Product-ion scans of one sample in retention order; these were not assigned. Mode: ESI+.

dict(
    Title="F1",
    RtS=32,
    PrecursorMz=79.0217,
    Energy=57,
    masses=np.array([61.011, 62.019, 62.990, 63.998, 79.022]),
    heights=np.array([229, 73, 39, 1000, 896])
)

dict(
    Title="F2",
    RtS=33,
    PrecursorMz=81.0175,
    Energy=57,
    masses=np.array([63.007, 64.015, 64.986, 65.994, 81.018]),
    heights=np.array([237, 73, 37, 1000, 918])
)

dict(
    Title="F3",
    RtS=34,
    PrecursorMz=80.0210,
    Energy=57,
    masses=np.array([62.011, 62.015, 62.990, 63.018, 63.022, 63.998, 64.998, 65.002, 80.021, 80.025]),
    heights=np.array([100, 267, 23, 36, 83, 641, 439, 542, 255, 1000])
)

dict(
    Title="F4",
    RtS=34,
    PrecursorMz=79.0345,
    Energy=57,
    masses=np.array([61.011, 62.019, 62.991, 63.998]),
    heights=np.array([238, 72, 39, 1000])
)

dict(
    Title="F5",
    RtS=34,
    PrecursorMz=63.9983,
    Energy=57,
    masses=np.array([56.242, 59.967, 61.032, 63.998]),
    heights=np.array([11, 98, 13, 1000])
)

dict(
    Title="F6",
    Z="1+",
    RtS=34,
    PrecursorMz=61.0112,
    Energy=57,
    masses=np.array([53.078, 61.011]),
    heights=np.array([9, 1000])
)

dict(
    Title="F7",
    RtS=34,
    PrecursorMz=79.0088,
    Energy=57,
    masses=np.array([61.011, 62.019, 62.991, 63.998]),
    heights=np.array([231, 74, 36, 1000])
)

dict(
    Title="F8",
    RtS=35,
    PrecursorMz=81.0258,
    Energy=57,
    masses=np.array([63.007, 64.015, 64.986, 65.994]),
    heights=np.array([238, 71, 42, 1000])
)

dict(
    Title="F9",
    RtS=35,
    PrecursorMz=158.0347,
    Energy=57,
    masses=np.array([61.011, 62.015, 63.998, 64.998, 65.002, 79.022, 80.021, 80.025, 94.066, 95.050, 107.073, 112.113, 140.053, 140.071]),
    heights=np.array([53, 37, 292, 47, 50, 1000, 175, 585, 26, 39, 21, 27, 59, 20])
)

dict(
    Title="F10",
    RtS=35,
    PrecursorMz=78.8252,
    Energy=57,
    masses=np.array([61.011, 62.019, 62.991, 63.998]),
    heights=np.array([214, 71, 40, 1000])
)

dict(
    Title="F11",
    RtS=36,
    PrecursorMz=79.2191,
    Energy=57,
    masses=np.array([61.011, 62.019, 62.991, 63.998]),
    heights=np.array([233, 74, 38, 1000])
)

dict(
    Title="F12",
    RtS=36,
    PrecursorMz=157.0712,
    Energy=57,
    masses=np.array([61.011, 63.998, 79.022]),
    heights=np.array([55, 209, 1000])
)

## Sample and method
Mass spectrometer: Thermo Q Exactive HF hybrid Orbitrap
Sample: dose: 20 µM; run type: medium control; medium: Brain Heart Infusion; material: bacterial growth medium; treatment: Mosapridecitrate; sample source: bacterial growth media
Data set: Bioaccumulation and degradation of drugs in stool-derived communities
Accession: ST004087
